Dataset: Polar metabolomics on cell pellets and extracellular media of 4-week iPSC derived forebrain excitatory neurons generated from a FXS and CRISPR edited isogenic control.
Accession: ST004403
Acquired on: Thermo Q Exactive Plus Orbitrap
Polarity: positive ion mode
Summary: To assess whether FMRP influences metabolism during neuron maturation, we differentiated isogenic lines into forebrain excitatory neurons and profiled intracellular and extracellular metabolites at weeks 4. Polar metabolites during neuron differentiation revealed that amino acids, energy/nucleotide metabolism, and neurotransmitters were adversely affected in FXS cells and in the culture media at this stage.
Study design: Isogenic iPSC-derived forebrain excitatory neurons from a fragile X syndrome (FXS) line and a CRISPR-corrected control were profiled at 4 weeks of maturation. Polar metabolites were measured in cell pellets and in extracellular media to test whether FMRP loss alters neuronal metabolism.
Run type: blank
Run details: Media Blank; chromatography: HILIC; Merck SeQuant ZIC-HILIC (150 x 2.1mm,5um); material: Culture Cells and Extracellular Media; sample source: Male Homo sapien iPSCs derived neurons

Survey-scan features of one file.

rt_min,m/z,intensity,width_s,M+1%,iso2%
8.26,127.039,9.0e4,11,-,-
8.26,309.066,8.3e4,11,-,-
8.26,138.055,7.6e4,29,-,-
8.26,497.146,7.5e4,7,-,-
8.26,287.084,7.4e4,7,-,-
8.26,110.097,6.6e4,17,-,-
8.26,81.070,6.3e4,29,-,-
8.26,157.061,5.6e4,16,-,-
8.26,164.071,4.7e4,13,-,-
8.26,137.107,4.5e4,7,-,-
8.26,207.124,4.2e4,6,-,-
8.28,192.999,1.9e5,13,-,-
8.28,331.060,1.4e5,9,-,-
8.28,542.157,1.3e5,16,-,-
8.28,388.181,1.2e5,19,-,-
8.28,196.057,1.1e5,16,-,-
8.28,388.112,9.7e4,14,-,-
8.28,586.214,8.8e4,10,-,-
8.28,228.171,6.6e4,88,-,-
8.28,325.113,6.3e4,17,-,-
8.28,199.007,6.1e4,12,-,-
8.28,190.098,5.8e4,13,-,-
8.28,168.102,4.3e4,9,-,-
8.31,127.087,5.9e5,22,-,-
8.31,195.023,1.1e5,10,-,-
8.31,122.097,6.7e4,14,-,-
8.31,133.076,6.5e4,16,-,-
8.31,182.118,4.7e4,6,-,-
8.33,387.087,1.6e5,14,-,-
8.33,218.039,1.1e5,20,-,-
8.33,161.096,6.2e4,16,-,-
8.33,105.070,4.9e4,14,-,-
8.36,128.954,4.6e5,10,-,-
8.36,120.045,1.4e5,10,-,-
8.36,144.928,1.0e5,9,-,-
8.36,240.033,1.0e5,7,-,-
8.36,165.103,6.5e4,9,-,-
8.36,184.133,6.4e4,19,-,-
8.36,150.128,4.9e4,13,-,-
8.36,144.081,4.7e4,9,-,-
8.38,267.098,2.4e5,9,-,-
8.38,124.044,6.8e4,9,-,-
8.38,154.123,6.2e4,17,-,-
8.38,122.007,5.9e4,10,-,-
8.38,291.640,5.8e4,10,-,-
8.40,125.035,5.4e4,20,-,-
8.43,340.259,8.5e4,32,-,-
8.43,95.086,6.6e4,29,-,-
8.43,215.158,4.9e4,7,-,-
8.45,93.045,6.6e5,13,-,-
8.45,327.065,1.9e5,9,-,-
8.45,305.071,1.1e5,27,-,-
8.45,283.089,9.7e4,23,-,-
8.45,156.097,6.9e4,9,-,-
8.45,113.035,5.7e4,24,-,-
8.45,120.003,5.6e4,16,-,-
8.45,151.035,3.8e4,10,-,-
8.48,111.069,4.0e5,9,-,-
8.48,110.067,2.0e5,10,-,-
8.48,124.042,1.4e5,22,-,-
8.48,186.149,8.6e4,98,-,-
8.48,516.072,8.0e4,19,-,-
8.48,181.108,5.9e4,29,-,-
8.48,201.160,5.7e4,13,-,-
8.50,90.092,8.1e5,23,-,-
8.50,404.063,2.3e5,16,-,-
8.50,118.123,1.1e5,93,-,-
8.50,119.086,1.0e5,66,-,-
8.50,455.185,9.8e4,20,-,-
8.50,228.196,8.5e4,46,-,-
8.50,169.046,8.4e4,23,-,-
8.50,96.064,8.2e4,30,-,-
8.50,448.166,7.3e4,9,-,-
8.50,144.077,6.6e4,67,-,-
8.50,184.108,5.7e4,58,-,-
8.50,134.106,4.6e4,16,-,-
8.52,398.045,1.7e5,16,-,-
8.52,106.053,1.2e5,11,-,-
8.52,296.070,1.1e5,16,-,-
8.52,331.965,1.0e5,16,-,-
8.52,203.114,9.5e4,9,-,-
8.52,288.001,8.8e4,9,-,-
8.52,227.114,8.6e4,9,-,-
8.52,197.041,8.2e4,11,-,-
8.52,170.096,8.2e4,89,-,-
8.52,167.082,7.7e4,52,-,-
8.52,163.112,6.1e4,30,-,-
8.52,234.185,5.3e4,16,-,-
8.52,236.164,5.3e4,22,-,-
8.55,255.044,5.6e5,17,18,15
8.55,124.087,5.0e5,30,-,-
8.55,76.040,4.2e5,13,-,-
8.55,148.060,3.9e5,10,-,-
8.55,382.068,3.8e5,16,18,-
8.55,367.165,3.4e5,16,-,-
8.55,317.039,3.3e5,14,-,-
8.55,290.066,3.1e5,14,-,-
8.55,274.088,2.5e5,14,-,-
8.55,214.067,2.1e5,14,-,-
8.55,260.072,2.1e5,19,-,-
8.55,147.077,2.0e5,13,-,-
8.55,360.086,2.0e5,11,-,-
8.55,115.088,1.7e5,16,-,-
8.55,509.093,1.4e5,14,-,-
8.55,319.035,1.2e5,17,-,-
8.55,203.052,1.1e5,14,-,-
8.55,492.130,8.7e4,29,-,-
8.55,148.116,8.5e4,42,-,-
8.55,128.090,6.6e4,34,-,-
8.55,340.093,6.3e4,7,-,-
8.55,312.048,5.5e4,11,-,-
8.57,233.062,7.4e5,13,11,12
8.57,153.077,7.2e5,11,-,-
8.57,70.066,6.6e5,235,-,-
8.57,87.092,6.2e5,62,-,-
8.57,338.104,4.0e5,11,24,-
8.57,135.067,2.8e5,10,-,-
8.57,184.027,2.6e5,11,-,-
8.57,244.078,2.4e5,14,-,-
8.57,84.064,2.1e5,14,-,-
8.57,364.121,2.0e5,17,-,-
8.57,339.021,1.8e5,17,-,-
8.57,358.113,1.8e5,10,-,-
8.57,249.039,1.7e5,13,-,-
8.57,108.081,1.0e5,56,-,-
8.57,191.040,9.5e4,14,-,-
8.57,230.045,9.5e4,13,-,-
8.57,287.028,9.0e4,9,-,-
8.57,380.095,8.7e4,9,-,-
8.57,126.128,7.5e4,89,-,-
8.57,279.093,7.2e4,50,-,-
8.57,140.071,7.1e4,14,-,-
8.57,193.095,6.6e4,9,-,-
8.57,142.061,6.4e4,73,-,-
8.57,240.180,6.4e4,9,-,-
8.57,405.200,6.0e4,13,-,-
8.57,186.197,5.9e4,73,-,-
8.57,525.069,5.9e4,10,-,-
8.57,172.112,5.7e4,17,-,-
8.57,279.101,4.2e4,11,-,-
8.60,114.067,6.7e5,260,-,-
8.60,271.022,3.0e5,16,-,-
8.60,361.101,1.8e5,17,-,-
8.60,128.032,1.8e5,10,-,-
8.60,260.055,1.2e5,13,-,-
8.60,466.045,1.1e5,14,-,-
8.60,97.085,7.7e4,72,-,-
8.60,383.217,7.5e4,11,-,-
8.60,271.143,7.1e4,23,-,-
8.60,191.093,6.0e4,60,-,-
8.60,159.100,5.6e4,9,-,-
8.60,275.103,5.5e4,13,-,-
8.62,113.071,5.1e5,59,-,-
8.62,445.165,1.6e5,16,-,-
8.62,175.119,1.2e5,39,-,-
8.62,156.150,8.6e4,69,-,-
8.62,110.064,7.7e4,17,-,-
8.62,110.097,7.2e4,37,-,-
8.62,269.211,7.2e4,70,-,-
8.62,487.098,7.1e4,7,-,-
8.62,179.056,6.3e4,9,-,-
8.62,127.062,5.6e4,37,-,-
8.62,112.040,5.0e4,26,-,-
8.64,277.038,6.6e5,19,-,-
8.64,165.988,1.9e5,22,-,-
8.64,156.092,1.7e5,11,-,-
8.64,582.273,1.5e5,20,-,-
8.64,180.062,1.4e5,26,-,-
8.64,600.284,1.2e5,32,-,-
8.64,293.012,9.4e4,19,-,-
8.64,160.181,7.3e4,30,-,-
8.64,110.079,6.7e4,14,-,-
8.64,162.076,6.7e4,40,-,-
8.64,234.054,6.6e4,19,-,-
8.64,266.060,5.8e4,14,-,-
8.67,210.072,2.4e5,23,-,-
8.67,184.074,2.0e5,16,-,-
8.67,432.095,9.1e4,19,-,-
8.67,142.948,5.4e4,11,-,-
8.67,116.082,4.8e4,9,-,-
8.67,246.156,4.3e4,7,-,-
8.69,148.133,1.4e5,12,-,-
8.69,367.121,1.3e5,11,-,-
8.69,226.050,8.6e4,20,-,-
8.71,198.085,5.1e5,10,-,-
8.71,159.076,4.3e5,13,-,-
8.71,214.059,1.0e5,13,-,-
8.71,137.107,5.0e4,56,-,-
8.71,71.061,4.9e4,16,-,-
8.74,176.103,4.7e5,10,-,-
8.74,355.011,1.3e5,10,-,-
8.74,178.009,1.2e5,10,-,-
8.74,209.038,1.1e5,14,-,-
8.74,134.045,8.1e4,7,-,-
8.74,299.020,6.3e4,6,-,-
8.74,220.082,4.5e4,10,-,-
8.76,124.041,1.6e5,16,-,-
8.76,182.022,1.2e5,12,-,-
8.76,105.045,1.2e5,52,-,-
8.76,225.016,8.2e4,12,-,-
8.76,130.098,6.0e4,53,-,-
8.76,150.091,5.8e4,30,-,-
8.76,165.113,5.6e4,16,-,-
8.76,82.014,5.3e4,36,-,-
8.76,126.078,4.3e4,10,-,-
8.76,105.070,4.2e4,16,-,-
8.79,216.015,1.0e5,29,-,-
8.79,251.989,9.5e4,23,-,-
8.79,357.008,8.9e4,9,-,-
8.79,201.044,5.7e4,20,-,-
8.79,195.088,5.5e4,10,-,-
8.79,180.139,4.4e4,29,-,-
8.81,189.994,1.0e5,13,-,-
8.81,96.056,7.0e4,13,-,-
8.81,135.092,4.5e4,9,-,-
8.81,158.093,3.4e4,12,-,-
8.84,166.046,9.2e4,96,-,-
8.84,124.044,7.4e4,47,-,-
8.84,204.087,6.5e4,47,-,-
8.84,132.097,6.3e4,20,-,-
8.84,143.118,5.8e4,32,-,-
8.84,223.169,5.5e4,12,-,-
8.84,376.993,5.2e4,7,-,-
8.84,78.956,4.2e4,22,-,-
8.84,239.128,4.2e4,17,-,-
8.84,313.176,4.1e4,16,-,-
8.86,204.124,4.6e4,20,-,-
8.88,144.928,2.1e5,22,-,-
8.88,218.039,1.1e5,22,-,-
8.88,219.073,8.5e4,27,-,-
8.88,197.129,4.7e4,20,-,-
8.88,226.937,4.3e4,14,-,-
8.91,120.973,1.0e5,20,-,-
8.91,165.071,6.8e4,43,-,-
8.91,258.031,5.4e4,12,-,-
8.91,155.107,4.6e4,10,-,-
8.91,212.165,4.4e4,12,-,-
8.91,178.159,3.6e4,16,-,-
8.93,128.954,8.6e5,23,-,-
8.93,90.092,8.6e5,19,-,-
8.93,168.946,5.0e4,12,-,-
8.93,205.108,3.9e4,10,-,-
8.96,296.098,5.2e5,12,12,-
8.96,278.087,2.7e5,12,-,-
8.96,318.080,1.4e5,13,-,-
8.96,132.056,6.5e4,56,-,-
8.96,263.146,5.4e4,19,-,-
8.96,167.118,5.3e4,12,-,-
8.96,152.107,4.6e4,14,-,-
8.96,108.045,3.6e4,19,-,-
8.96,164.144,3.6e4,10,-,-
8.98,97.077,5.6e5,12,-,-
8.98,340.062,1.1e5,12,-,-
8.98,221.003,1.1e5,9,-,-
8.98,708.511,5.7e4,57,-,-
8.98,186.222,3.5e4,9,-,-
9.00,96.081,7.0e5,42,-,-
9.00,186.944,9.9e4,20,-,-
9.00,383.077,6.0e4,26,-,-
9.00,208.170,4.4e4,14,-,-
9.00,145.934,4.0e4,17,-,-
9.03,90.092,7.5e5,6,-,-
9.03,122.007,1.6e5,23,-,-
9.03,106.053,1.0e5,67,-,-
9.03,197.009,5.7e4,20,-,-
9.03,163.033,5.6e4,19,-,-
9.03,221.075,5.5e4,19,-,-
9.03,151.035,5.3e4,13,-,-
9.03,136.112,5.2e4,13,-,-
9.03,87.045,4.4e4,7,-,-
9.03,136.950,4.1e4,9,-,-
9.03,168.066,4.0e4,17,-,-
9.03,192.175,3.9e4,13,-,-
9.05,576.194,3.8e5,19,20,-
9.05,360.150,1.6e5,27,-,-
9.05,298.053,1.5e5,17,-,-
9.05,387.087,9.1e4,20,-,-
9.05,137.984,8.8e4,25,-,-
9.05,85.029,7.8e4,30,-,-
9.05,342.140,4.2e4,7,-,-
9.05,142.948,4.1e4,9,-,-
9.08,388.181,5.9e5,23,16,-
9.08,257.978,1.3e5,12,-,-
9.08,267.045,8.5e4,19,-,-
9.08,141.051,8.3e4,89,-,-
9.08,586.214,6.7e4,16,-,-
9.08,296.055,6.0e4,13,-,-
9.08,280.162,5.4e4,14,-,-
9.10,90.092,8.7e5,10,-,-
9.10,381.079,7.8e5,29,-,-
9.10,366.109,6.7e5,27,26,-
9.10,343.123,2.1e5,12,-,-
9.10,325.113,1.3e5,27,-,-
9.10,163.060,1.2e5,16,-,-
9.10,707.221,9.5e4,10,-,-
9.10,277.010,5.5e4,9,-,-
9.10,145.050,5.2e4,20,-,-
9.10,311.958,5.2e4,16,-,-
9.10,191.180,5.1e4,9,-,-
9.10,81.070,4.9e4,30,-,-
9.10,141.077,4.4e4,14,-,-
9.10,200.128,4.1e4,13,-,-
9.10,168.069,3.4e4,10,-,-
9.12,235.996,3.8e5,16,-,-
9.12,403.021,1.1e5,20,-,-
9.12,251.970,7.1e4,13,-,-
9.12,320.035,5.8e4,14,-,-
9.12,236.164,5.5e4,26,-,-
9.12,237.164,5.1e4,37,-,-
9.12,113.060,3.9e4,16,-,-
9.15,97.029,6.1e4,13,-,-
9.15,288.979,6.0e4,24,-,-
9.15,75.094,4.3e4,24,-,-
9.17,95.061,7.1e5,16,-,-
9.17,581.130,1.1e5,9,-,-
9.17,331.003,8.6e4,19,-,-
9.17,439.975,7.5e4,19,-,-
9.17,239.001,7.4e4,11,-,-
9.17,187.108,6.5e4,78,-,-
9.17,128.090,5.5e4,22,-,-
9.17,291.640,5.2e4,9,-,-
9.17,234.185,5.1e4,53,-,-
9.17,311.269,4.6e4,12,-,-
9.17,206.191,4.6e4,17,-,-
9.17,234.149,3.8e4,6,-,-
9.17,383.217,3.8e4,10,-,-
9.20,394.146,7.1e5,10,19,-
9.20,416.127,2.7e5,13,-,-
9.20,289.976,1.2e5,20,-,-
9.20,340.259,7.6e4,55,-,-
9.20,474.003,7.2e4,14,-,-
9.20,438.109,6.5e4,10,-,-
9.20,110.076,6.1e4,26,-,-
9.20,71.069,5.9e4,67,-,-
9.20,234.054,5.6e4,13,-,-
9.20,425.003,5.2e4,6,-,-
9.20,113.091,4.3e4,20,-,-
9.22,146.027,4.3e5,24,-,-
9.22,187.144,3.8e4,13,-,-
9.24,474.070,1.0e5,21,-,-
9.24,280.169,8.9e4,46,-,-
9.24,268.177,7.8e4,50,-,-
9.24,137.065,7.5e4,36,-,-
9.24,110.068,7.2e4,19,-,-
9.27,280.040,3.5e5,31,-,-
9.27,284.995,2.1e5,14,-,-
9.27,332.109,1.6e5,27,-,-
9.27,430.027,1.0e5,17,-,-
9.27,452.021,8.9e4,14,-,-
9.27,100.022,7.8e4,24,-,-
9.27,185.129,4.2e4,17,-,-
9.27,240.096,4.2e4,7,-,-
9.29,90.092,8.6e5,13,6,-
9.29,263.013,5.2e5,11,-,-
9.29,271.027,1.3e5,9,-,-
9.29,278.987,9.3e4,9,-,-
9.29,315.050,7.1e4,27,-,-
9.29,479.025,7.1e4,7,-,-
9.29,279.102,5.2e4,16,-,-
9.29,420.965,4.4e4,16,-,-
9.29,158.093,4.3e4,6,-,-
9.31,249.045,4.1e5,11,-,-
9.31,457.043,8.0e4,16,-,-
9.31,128.144,6.7e4,53,-,-
9.31,306.977,5.0e4,9,-,-
9.31,265.009,5.0e4,9,-,-
9.34,218.114,1.4e5,30,-,-
9.34,427.192,8.4e4,16,-,-
9.34,268.104,7.2e4,16,-,-
9.34,294.118,5.7e4,17,-,-
9.34,167.154,5.4e4,21,-,-
9.34,464.975,5.4e4,17,-,-
9.34,197.129,5.2e4,9,-,-
9.36,110.068,8.5e4,21,-,-
9.36,178.108,6.3e4,23,-,-
9.36,165.102,6.0e4,59,-,-
9.36,183.113,4.6e4,23,-,-
9.39,97.077,6.9e5,17,-,-
9.39,291.155,3.6e5,13,16,-
9.39,331.147,2.3e5,16,-,-
9.39,456.042,1.2e5,21,-,-
9.39,122.097,7.6e4,62,-,-
9.39,113.035,6.3e4,26,-,-
9.39,214.002,5.2e4,11,-,-
9.39,189.114,4.8e4,9,-,-
9.39,168.123,4.2e4,16,-,-
9.41,101.071,3.4e5,115,-,-
9.41,156.071,3.1e5,30,-,-
9.41,318.130,1.1e5,30,-,-
9.41,142.098,7.6e4,89,-,-
9.41,198.128,5.9e4,47,-,-
9.41,207.101,4.9e4,42,-,-
9.43,198.025,1.7e5,29,-,-
9.43,111.069,1.4e5,34,-,-
9.43,74.099,1.0e5,13,-,-
9.43,110.076,9.7e4,16,-,-
9.43,110.069,7.7e4,11,-,-
9.43,189.123,6.8e4,16,-,-
9.43,165.113,6.6e4,24,-,-
9.43,428.021,6.2e4,20,-,-
